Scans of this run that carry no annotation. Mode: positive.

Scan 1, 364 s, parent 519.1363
[147.041,6.1]  [149.022,32.5]  [150.022,8.6]  [167.036,29.5]  [225.029,6.5]  [239.079,13.3]  [281.039,34.2]  [283.030,8.8]  [299.049,100.0]  [300.052,38.4]  [301.046,11.4]  [326.956,10.8]  [344.967,26.1]  [345.964,9.4]  [359.020,8.0]  [415.032,9.9]  [517.417,6.5]  [517.449,7.2]

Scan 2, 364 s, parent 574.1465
[81.038,6.3]  [227.024,8.9]  [237.062,11.5]  [238.064,17.4]  [239.064,15.1]  [291.179,9.0]  [299.049,8.5]  [300.057,7.8]  [301.052,13.6]  [302.047,7.1]  [305.200,5.7]  [357.060,14.2]  [358.064,9.5]  [571.401,9.8]  [572.028,6.0]  [572.426,6.3]  [572.578,5.5]  [574.143,100.0]

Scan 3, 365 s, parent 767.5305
[291.182,2.4]  [313.266,3.0]  [497.306,21.2]  [498.308,5.1]  [511.285,4.5]  [765.514,100.0]  [767.529,73.8]

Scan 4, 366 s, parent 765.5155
[203.038,0.7]  [239.220,1.1]  [291.180,3.2]  [309.229,1.4]  [310.243,0.7]  [313.263,4.5]  [314.267,1.1]  [469.273,1.5]  [497.305,16.9]  [498.306,4.6]  [509.271,5.2]  [510.264,1.2]  [511.284,2.3]  [512.286,1.3]  [603.454,0.9]  [721.496,1.7]  [763.498,4.6]  [765.514,100.0]

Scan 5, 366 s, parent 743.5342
[95.055,4.5]  [141.103,7.6]  [155.084,16.5]  [155.121,4.5]  [205.176,4.3]  [223.188,30.2]  [224.195,7.7]  [251.186,18.4]  [285.234,6.8]  [313.264,100.0]  [314.266,25.5]  [325.226,45.5]  [326.230,8.9]  [563.464,90.5]  [564.468,35.7]  [565.471,6.1]  [740.505,19.9]  [741.504,9.4]

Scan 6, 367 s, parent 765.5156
[239.220,0.6]  [243.071,1.2]  [291.181,2.2]  [309.235,0.9]  [313.262,4.5]  [314.266,1.2]  [469.274,0.9]  [475.321,1.3]  [497.306,16.5]  [498.311,4.6]  [499.306,1.2]  [509.270,3.4]  [510.269,1.2]  [511.285,2.3]  [603.461,1.0]  [722.490,0.7]  [763.500,2.0]  [765.515,100.0]

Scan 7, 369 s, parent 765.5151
[239.220,1.0]  [243.068,0.7]  [291.181,3.7]  [292.181,0.5]  [309.232,1.0]  [313.265,4.8]  [314.269,1.1]  [469.271,1.1]  [497.305,20.5]  [498.309,5.5]  [499.313,1.0]  [509.269,3.1]  [510.270,1.5]  [511.286,2.2]  [547.469,0.5]  [603.456,0.6]  [763.495,1.4]  [765.515,100.0]

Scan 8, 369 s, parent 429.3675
[81.037,6.2]  [95.056,14.2]  [107.056,5.6]  [119.059,5.4]  [121.074,8.7]  [123.091,6.3]  [135.092,5.3]  [145.078,7.5]  [147.094,6.7]  [157.079,6.9]  [159.094,11.7]  [161.075,8.3]  [175.092,16.1]  [271.193,6.7]  [393.349,10.0]  [411.355,18.5]  [412.362,9.1]  [429.367,100.0]

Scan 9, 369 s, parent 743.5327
[127.085,4.7]  [155.085,4.4]  [155.121,4.9]  [169.102,3.3]  [205.176,3.1]  [223.189,31.1]  [224.194,7.1]  [233.174,3.2]  [239.223,3.6]  [251.186,13.9]  [313.264,100.0]  [314.267,21.2]  [315.270,3.0]  [325.228,35.4]  [326.231,7.5]  [563.465,56.6]  [564.468,24.9]  [565.473,6.3]

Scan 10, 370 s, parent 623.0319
[269.924,4.5]  [287.935,4.0]  [289.931,6.8]  [331.945,10.2]  [351.951,7.4]  [353.947,3.8]  [393.964,18.9]  [413.971,12.4]  [415.967,11.4]  [455.984,18.1]  [457.980,5.5]  [475.990,19.5]  [477.986,35.0]  [478.985,3.9]  [540.005,86.1]  [541.007,10.6]  [558.015,30.4]  [623.032,100.0]

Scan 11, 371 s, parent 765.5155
[127.013,0.5]  [235.187,0.7]  [239.220,0.9]  [291.181,3.4]  [293.196,0.6]  [309.231,0.7]  [313.264,5.5]  [314.266,1.7]  [475.323,0.5]  [497.305,19.4]  [498.311,4.9]  [509.270,2.9]  [510.278,1.0]  [511.286,3.0]  [512.288,0.9]  [603.467,0.8]  [763.500,0.6]  [765.515,100.0]

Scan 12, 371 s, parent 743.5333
[125.070,3.3]  [127.085,3.8]  [141.103,4.0]  [155.121,4.7]  [205.176,2.4]  [223.189,30.7]  [224.193,3.5]  [233.174,4.2]  [239.223,2.4]  [251.187,10.3]  [313.263,100.0]  [314.267,20.5]  [315.270,3.1]  [325.227,28.7]  [326.231,5.5]  [563.465,42.0]  [564.470,21.9]  [565.474,4.5]

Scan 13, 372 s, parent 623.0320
[289.931,5.4]  [290.916,4.0]  [331.944,10.0]  [351.952,6.7]  [353.947,3.4]  [373.956,3.4]  [393.963,17.6]  [395.960,3.7]  [413.971,11.7]  [415.967,11.2]  [455.983,15.5]  [457.979,5.0]  [475.990,18.2]  [477.986,31.6]  [540.004,82.1]  [541.007,9.2]  [558.015,25.8]  [623.032,100.0]

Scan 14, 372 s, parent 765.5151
[239.220,0.6]  [291.180,2.3]  [309.231,0.6]  [313.264,3.8]  [314.264,1.0]  [475.331,0.8]  [497.305,18.4]  [498.309,4.4]  [499.312,0.8]  [509.269,4.0]  [511.283,1.0]  [512.289,0.6]  [603.461,0.7]  [763.491,0.6]  [765.515,100.0]

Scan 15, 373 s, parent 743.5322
[121.075,2.1]  [127.086,2.5]  [141.104,4.9]  [183.119,2.4]  [205.177,5.5]  [223.190,26.7]  [224.194,4.3]  [233.174,2.9]  [239.221,2.1]  [251.186,7.6]  [313.264,100.0]  [314.266,21.9]  [315.270,2.7]  [325.227,24.6]  [326.231,5.4]  [563.467,36.2]  [564.469,13.5]  [565.476,3.2]

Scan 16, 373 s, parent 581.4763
[107.057,6.8]  [109.074,7.7]  [123.093,6.3]  [135.090,5.5]  [141.102,4.4]  [183.117,8.5]  [205.178,5.9]  [223.190,46.6]  [224.196,5.3]  [233.176,3.2]  [251.188,3.4]  [313.264,100.0]  [314.269,23.0]  [325.224,16.2]  [563.465,10.2]  [564.466,4.3]  [579.295,3.3]  [579.405,5.1]

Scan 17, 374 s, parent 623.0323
[269.924,3.9]  [289.931,5.6]  [331.944,9.3]  [351.952,7.3]  [353.947,4.3]  [393.964,19.2]  [395.961,3.9]  [413.971,12.7]  [415.966,11.2]  [455.983,15.1]  [457.979,4.6]  [475.991,19.1]  [477.986,31.7]  [478.985,4.0]  [540.004,80.6]  [541.006,9.5]  [558.015,28.7]  [623.031,100.0]

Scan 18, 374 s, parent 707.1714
[223.047,5.8]  [224.049,3.6]  [225.026,3.8]  [225.041,3.3]  [284.996,4.3]  [299.052,7.5]  [300.050,4.6]  [301.049,6.7]  [355.063,9.6]  [356.063,8.7]  [357.060,14.7]  [358.059,4.1]  [359.020,4.8]  [360.021,4.5]  [361.017,6.7]  [373.093,4.4]  [431.079,5.7]  [707.170,100.0]

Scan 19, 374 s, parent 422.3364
[198.074,42.3]  [199.075,6.2]  [217.140,2.3]  [294.209,4.2]  [310.206,100.0]  [311.208,19.3]  [312.187,2.8]  [312.214,4.1]  [422.337,37.6]

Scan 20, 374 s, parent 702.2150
[167.035,11.1]  [223.047,41.0]  [225.029,12.6]  [281.040,14.7]  [284.997,27.8]  [297.069,10.7]  [299.051,53.7]  [300.051,16.1]  [341.008,12.1]  [355.062,100.0]  [356.061,32.3]  [357.061,19.9]  [359.020,41.5]  [360.020,15.5]  [371.094,22.4]  [372.093,10.2]  [429.083,25.5]  [430.086,9.5]

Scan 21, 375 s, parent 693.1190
[223.043,1.8]  [293.200,1.7]  [299.046,1.8]  [300.050,2.0]  [343.005,1.8]  [400.981,1.7]  [417.026,3.9]  [418.991,2.0]  [420.992,1.6]  [421.248,1.8]  [559.426,1.7]  [689.507,1.6]  [690.503,2.1]  [691.480,8.5]  [693.116,100.0]

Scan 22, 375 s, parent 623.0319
[269.925,4.2]  [287.936,4.3]  [289.932,5.9]  [329.949,4.2]  [331.944,11.1]  [351.951,7.9]  [353.947,4.1]  [393.964,21.5]  [413.971,11.9]  [415.968,12.3]  [455.983,17.6]  [457.978,5.3]  [475.990,19.2]  [477.986,34.8]  [540.004,88.2]  [541.006,10.5]  [558.015,27.7]  [623.031,100.0]

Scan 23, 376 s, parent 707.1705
[223.047,6.4]  [224.047,4.0]  [225.040,3.6]  [284.996,4.2]  [286.994,4.1]  [299.051,6.5]  [300.051,3.7]  [301.049,4.8]  [355.059,12.1]  [356.063,9.0]  [357.060,14.8]  [358.061,4.4]  [359.022,5.4]  [360.018,4.1]  [361.020,7.1]  [373.089,3.8]  [431.079,4.6]  [707.170,100.0]

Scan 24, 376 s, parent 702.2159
[149.022,9.4]  [223.048,44.9]  [225.028,17.3]  [281.040,10.3]  [284.998,29.9]  [297.070,11.5]  [299.051,46.3]  [300.051,13.0]  [341.009,13.0]  [355.062,100.0]  [356.062,34.0]  [357.060,21.1]  [359.020,45.4]  [360.021,15.6]  [371.093,26.1]  [372.093,8.5]  [429.083,23.7]  [430.085,8.5]

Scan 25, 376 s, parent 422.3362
[148.999,2.7]  [184.869,2.0]  [198.072,62.6]  [199.076,9.0]  [294.205,4.4]  [310.206,100.0]  [311.208,18.7]  [312.189,3.4]  [422.336,28.6]

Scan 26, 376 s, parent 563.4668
[93.040,9.3]  [109.071,7.2]  [121.073,6.2]  [123.016,6.7]  [123.091,7.7]  [179.055,6.2]  [205.177,13.7]  [206.180,5.9]  [223.188,51.7]  [224.192,6.3]  [233.176,6.7]  [239.222,7.5]  [267.260,6.9]  [313.264,100.0]  [314.268,10.1]  [561.400,9.7]  [561.452,9.4]  [563.467,16.5]

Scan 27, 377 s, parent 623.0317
[269.924,4.4]  [289.931,5.8]  [290.916,4.5]  [331.944,11.2]  [333.940,4.0]  [351.952,7.2]  [393.964,21.6]  [395.960,4.3]  [413.971,12.6]  [415.966,12.7]  [455.983,18.1]  [457.979,5.1]  [475.991,19.8]  [477.986,32.7]  [540.004,86.7]  [541.007,10.0]  [558.015,28.2]  [623.032,100.0]

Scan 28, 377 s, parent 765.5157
[239.221,0.5]  [291.181,2.3]  [313.263,2.1]  [314.267,0.7]  [475.320,0.5]  [497.306,14.6]  [498.309,4.1]  [499.311,0.9]  [509.271,2.9]  [510.280,0.7]  [707.172,1.8]  [708.173,0.9]  [709.169,0.6]  [765.515,100.0]

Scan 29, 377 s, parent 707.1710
[223.047,6.4]  [225.041,3.9]  [284.998,3.0]  [286.995,2.5]  [299.052,6.7]  [300.051,3.0]  [301.047,4.1]  [355.061,9.2]  [356.062,8.6]  [357.059,12.9]  [358.061,3.9]  [359.021,4.7]  [360.022,3.9]  [361.019,6.3]  [371.094,2.6]  [373.090,3.4]  [431.083,3.9]  [707.170,100.0]

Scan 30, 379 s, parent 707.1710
[223.048,6.1]  [224.048,3.4]  [225.043,3.8]  [284.998,3.8]  [286.995,3.3]  [299.051,7.0]  [300.053,4.2]  [301.047,5.5]  [355.062,10.1]  [356.062,7.4]  [357.060,13.8]  [358.059,4.4]  [359.020,4.8]  [360.021,3.1]  [361.018,6.3]  [373.090,3.8]  [431.080,3.9]  [707.170,100.0]

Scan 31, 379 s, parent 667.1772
[73.013,10.1]  [149.021,16.4]  [167.035,17.9]  [221.069,13.3]  [225.026,29.9]  [239.080,26.2]  [284.999,16.4]  [299.051,17.3]  [341.009,28.2]  [342.007,9.0]  [343.004,8.2]  [355.062,30.2]  [356.064,10.4]  [359.020,100.0]  [360.020,32.6]  [361.019,14.8]  [429.083,19.0]  [430.080,7.9]

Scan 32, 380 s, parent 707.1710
[167.033,3.4]  [223.048,5.9]  [225.040,4.0]  [284.998,4.8]  [286.996,5.7]  [299.052,7.8]  [300.050,5.8]  [301.048,5.5]  [355.060,11.5]  [356.062,7.8]  [357.061,14.4]  [358.062,3.7]  [359.023,4.1]  [360.021,4.6]  [361.017,7.2]  [373.089,5.2]  [429.082,3.5]  [707.171,100.0]

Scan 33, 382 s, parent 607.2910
[283.250,3.6]  [355.061,6.2]  [423.355,5.3]  [477.262,5.0]  [492.215,2.9]  [503.241,100.0]  [504.243,36.1]  [505.248,10.7]  [521.250,17.6]  [522.256,7.6]  [538.247,2.9]  [563.302,13.2]  [564.301,4.0]  [565.245,41.4]  [566.245,16.8]  [567.250,3.1]  [605.427,4.5]  [607.292,58.1]

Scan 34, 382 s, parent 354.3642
[102.062,4.1]  [284.283,31.2]  [285.282,5.3]  [310.341,2.4]  [354.365,100.0]

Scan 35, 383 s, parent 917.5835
[503.243,13.6]  [521.253,11.2]  [552.272,19.5]  [565.244,21.5]  [579.260,51.9]  [580.265,28.9]  [606.249,14.8]  [607.254,36.5]  [608.259,12.6]  [625.220,10.6]  [639.282,93.8]  [640.285,37.0]  [643.233,9.0]  [799.556,10.1]  [885.559,52.1]  [886.561,37.4]  [887.563,9.5]  [917.583,100.0]

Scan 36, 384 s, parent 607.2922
[423.355,6.6]  [452.220,2.1]  [477.254,3.6]  [491.211,2.2]  [492.211,3.2]  [503.242,100.0]  [504.243,32.7]  [505.246,6.9]  [521.254,18.8]  [522.256,10.7]  [537.243,5.0]  [563.298,8.1]  [564.234,2.7]  [564.304,5.7]  [565.245,40.0]  [566.242,15.2]  [567.243,2.2]  [607.291,55.8]

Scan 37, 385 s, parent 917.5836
[503.242,11.0]  [552.271,17.5]  [565.244,18.5]  [579.261,44.8]  [580.263,22.5]  [606.247,10.6]  [607.255,34.0]  [608.261,13.5]  [625.222,10.2]  [639.283,78.5]  [640.286,27.4]  [643.232,8.9]  [799.557,9.4]  [858.568,7.5]  [885.557,49.9]  [886.560,31.2]  [887.563,11.0]  [917.582,100.0]

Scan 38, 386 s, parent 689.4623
[197.055,5.5]  [209.060,6.4]  [267.105,5.6]  [269.117,5.7]  [291.182,20.3]  [295.137,5.6]  [421.251,11.8]  [557.418,21.7]  [558.423,9.2]  [575.425,6.7]  [686.439,11.3]  [686.501,7.2]  [687.369,7.1]  [687.504,14.2]  [689.464,100.0]

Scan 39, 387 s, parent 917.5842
[503.241,10.8]  [521.252,10.6]  [552.272,18.7]  [565.244,20.2]  [579.260,55.9]  [580.265,30.3]  [606.247,13.0]  [607.255,38.3]  [608.259,15.9]  [625.222,11.1]  [639.281,92.9]  [640.285,34.4]  [643.231,11.2]  [799.559,11.0]  [885.557,54.6]  [886.560,35.9]  [887.563,12.4]  [917.583,100.0]

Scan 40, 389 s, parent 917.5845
[503.242,10.8]  [521.252,7.6]  [552.273,13.8]  [565.243,14.3]  [579.259,43.0]  [580.264,22.4]  [606.246,10.6]  [607.255,38.0]  [608.256,11.7]  [639.281,82.3]  [640.284,32.7]  [641.291,7.3]  [643.230,8.6]  [799.553,8.4]  [885.556,46.9]  [886.560,35.8]  [887.563,9.3]  [917.583,100.0]

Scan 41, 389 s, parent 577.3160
[111.090,2.4]  [285.232,6.1]  [291.181,20.5]  [292.183,3.9]  [313.267,4.4]  [347.211,7.5]  [435.248,3.0]  [447.214,3.5]  [461.231,3.3]  [507.274,5.8]  [534.260,4.8]  [535.268,66.8]  [536.271,24.4]  [537.271,3.7]  [575.362,3.1]  [575.426,81.8]  [575.502,2.4]  [577.316,100.0]

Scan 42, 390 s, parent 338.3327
[69.036,58.0]  [81.038,36.7]  [83.017,31.4]  [83.054,73.7]  [85.070,30.7]  [93.041,53.2]  [95.057,47.7]  [97.071,100.0]  [100.047,38.1]  [107.057,65.4]  [111.051,34.0]  [114.065,47.6]  [121.074,53.5]  [125.070,50.7]  [128.081,41.6]  [135.092,79.0]  [149.110,89.3]  [338.337,47.6]

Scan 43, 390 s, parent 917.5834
[503.242,9.6]  [521.252,9.9]  [552.271,16.7]  [553.273,7.6]  [565.244,17.4]  [579.261,44.3]  [580.262,19.8]  [606.246,11.1]  [607.255,35.3]  [608.258,13.0]  [625.222,8.2]  [639.282,78.1]  [640.285,33.0]  [799.552,7.8]  [885.556,52.0]  [886.560,33.2]  [887.563,10.6]  [917.583,100.0]

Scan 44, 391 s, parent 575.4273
[285.231,5.6]  [286.235,2.0]  [291.182,33.1]  [292.186,5.0]  [319.220,2.3]  [347.211,5.2]  [348.218,2.1]  [355.063,2.7]  [507.269,1.9]  [534.270,1.7]  [535.267,16.2]  [536.269,6.2]  [572.573,4.0]  [573.144,2.0]  [573.406,3.3]  [573.471,4.0]  [573.581,2.4]  [575.427,100.0]

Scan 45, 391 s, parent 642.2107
[223.047,20.9]  [225.026,14.0]  [237.064,75.8]  [238.065,18.4]  [266.985,8.4]  [281.038,11.8]  [284.997,31.2]  [285.999,8.2]  [299.050,42.6]  [300.049,11.9]  [355.061,100.0]  [356.062,30.8]  [357.059,17.5]  [359.020,17.5]  [360.020,7.7]  [371.093,16.7]  [429.084,10.9]  [640.443,19.4]

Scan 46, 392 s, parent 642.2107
[223.048,26.4]  [225.027,12.6]  [237.064,76.0]  [238.065,15.3]  [239.063,10.0]  [266.986,9.4]  [281.040,11.3]  [284.998,31.9]  [285.999,9.0]  [299.051,42.3]  [300.052,10.2]  [355.061,100.0]  [356.062,37.3]  [357.059,19.2]  [359.020,25.4]  [371.093,17.5]  [429.085,8.2]  [640.446,14.6]

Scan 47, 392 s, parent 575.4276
[95.056,2.2]  [123.090,3.1]  [125.068,1.9]  [284.998,3.6]  [285.230,4.8]  [291.181,30.3]  [292.181,5.4]  [347.209,11.1]  [355.063,3.9]  [356.065,3.0]  [535.267,9.7]  [536.271,2.7]  [572.574,4.1]  [573.405,4.8]  [573.446,7.0]  [573.476,5.4]  [573.579,3.0]  [575.427,100.0]

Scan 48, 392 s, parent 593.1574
[73.014,13.6]  [147.043,10.8]  [149.022,13.7]  [167.034,18.8]  [221.068,18.4]  [239.080,39.6]  [266.985,20.1]  [281.040,14.2]  [284.998,69.8]  [285.999,19.3]  [299.050,34.6]  [300.052,12.2]  [344.968,10.1]  [355.061,100.0]  [356.062,35.1]  [357.060,23.2]  [400.977,9.8]  [418.989,12.1]

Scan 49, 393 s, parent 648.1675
[223.045,6.7]  [225.044,8.0]  [237.064,14.5]  [238.065,13.5]  [239.063,18.8]  [284.998,7.5]  [285.998,6.1]  [286.996,8.8]  [299.053,6.0]  [300.051,9.3]  [301.047,11.6]  [355.061,10.1]  [356.061,15.3]  [357.059,19.7]  [358.059,24.9]  [359.057,8.4]  [361.019,7.8]  [648.169,100.0]

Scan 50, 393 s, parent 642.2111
[223.047,24.8]  [225.027,14.1]  [237.064,84.2]  [238.065,18.2]  [239.067,8.7]  [266.986,10.6]  [281.039,14.3]  [284.998,37.4]  [285.998,9.9]  [299.051,47.5]  [300.051,12.2]  [355.061,100.0]  [356.062,33.6]  [357.059,20.7]  [359.020,26.4]  [371.093,14.5]  [429.083,10.0]  [640.445,13.8]

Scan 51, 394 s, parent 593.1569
[73.013,16.7]  [147.042,9.2]  [149.022,19.2]  [167.035,20.4]  [221.067,20.7]  [239.080,41.2]  [240.080,9.6]  [266.986,19.7]  [281.038,13.2]  [284.997,69.9]  [285.999,16.9]  [286.995,12.9]  [299.051,37.3]  [300.051,11.1]  [355.061,100.0]  [356.063,41.2]  [357.059,23.9]  [418.991,15.9]

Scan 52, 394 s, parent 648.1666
[223.047,5.9]  [225.045,5.4]  [237.063,16.0]  [238.065,14.0]  [239.062,15.7]  [284.998,5.7]  [286.996,8.8]  [299.051,6.3]  [300.052,9.5]  [301.049,13.8]  [355.060,5.8]  [356.063,10.5]  [357.059,29.6]  [358.060,20.8]  [359.058,6.3]  [361.017,5.4]  [362.020,5.0]  [648.167,100.0]

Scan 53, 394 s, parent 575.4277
[97.034,3.9]  [167.032,4.8]  [221.065,4.2]  [239.078,5.7]  [284.999,5.4]  [285.234,8.2]  [291.182,27.1]  [292.181,5.6]  [299.050,3.5]  [347.213,7.4]  [355.058,10.5]  [356.060,4.3]  [440.291,4.9]  [535.266,10.4]  [536.268,3.8]  [572.580,9.5]  [573.413,10.8]  [575.426,100.0]

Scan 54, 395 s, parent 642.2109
[73.014,8.9]  [223.048,25.0]  [225.027,16.4]  [237.064,86.3]  [238.065,16.9]  [266.985,9.3]  [281.038,14.6]  [284.998,39.8]  [285.998,9.0]  [299.051,49.5]  [300.051,13.4]  [355.061,100.0]  [356.062,35.8]  [357.060,19.8]  [359.019,27.1]  [371.093,15.0]  [429.083,10.1]  [640.444,8.9]

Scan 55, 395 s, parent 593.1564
[73.013,19.0]  [149.022,23.9]  [167.034,23.5]  [221.068,19.1]  [239.080,48.6]  [240.081,11.3]  [266.986,26.4]  [281.039,18.5]  [284.997,77.7]  [285.998,21.1]  [299.051,56.2]  [300.052,17.7]  [301.050,9.7]  [355.062,100.0]  [356.062,37.4]  [357.059,23.8]  [400.978,10.6]  [418.988,18.8]

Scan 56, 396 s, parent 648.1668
[237.064,16.5]  [238.064,15.5]  [239.062,18.0]  [240.064,6.2]  [284.996,6.4]  [285.997,6.0]  [286.994,9.6]  [299.051,6.7]  [300.051,7.4]  [301.047,8.9]  [302.048,7.4]  [355.061,11.4]  [356.062,16.7]  [357.060,28.1]  [358.059,22.1]  [359.058,8.3]  [361.019,8.3]  [648.167,100.0]

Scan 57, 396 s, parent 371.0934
[73.014,21.4]  [91.027,10.2]  [116.041,7.2]  [147.039,6.0]  [197.060,5.6]  [225.032,11.4]  [266.986,36.0]  [267.987,16.7]  [268.963,27.5]  [269.963,6.9]  [281.040,6.7]  [284.997,100.0]  [285.997,23.3]  [286.996,19.4]  [299.051,37.7]  [355.061,9.1]  [368.381,14.8]  [369.429,6.0]

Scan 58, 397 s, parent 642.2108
[73.013,9.1]  [223.047,24.3]  [225.027,15.8]  [237.064,86.7]  [238.064,20.6]  [266.986,13.9]  [281.039,15.3]  [284.998,39.8]  [285.998,10.3]  [299.051,53.5]  [300.051,13.7]  [341.009,8.5]  [355.061,100.0]  [356.062,35.3]  [357.059,20.9]  [359.020,25.9]  [371.093,16.9]  [429.083,10.3]

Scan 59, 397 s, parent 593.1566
[73.013,20.0]  [149.021,20.9]  [167.034,17.4]  [221.068,18.0]  [239.080,50.6]  [240.082,10.6]  [266.986,19.1]  [281.039,15.2]  [284.997,73.4]  [285.999,16.4]  [286.995,8.5]  [299.050,50.2]  [300.051,12.6]  [344.968,10.3]  [355.061,100.0]  [356.061,37.9]  [357.060,16.0]  [418.990,15.4]

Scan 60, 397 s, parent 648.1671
[237.065,17.5]  [238.066,13.1]  [239.063,15.4]  [240.063,7.3]  [285.996,5.9]  [286.996,9.0]  [287.996,4.7]  [299.051,6.8]  [300.051,10.5]  [301.048,13.1]  [302.048,6.8]  [355.061,7.7]  [356.061,16.2]  [357.058,26.6]  [358.061,24.8]  [359.055,9.1]  [361.017,7.0]  [648.166,100.0]

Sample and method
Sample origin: Moorena bouillonii
Acquired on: impact HD
Shrimp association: shrimp
Material: cyanobacterial biomass
Extract: dichloromethane-methanol (2:1)
Latitude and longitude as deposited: 5.89 N, 162.06 W
Setting: Palmyra Atoll
Data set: Moorena bouillonii extracts
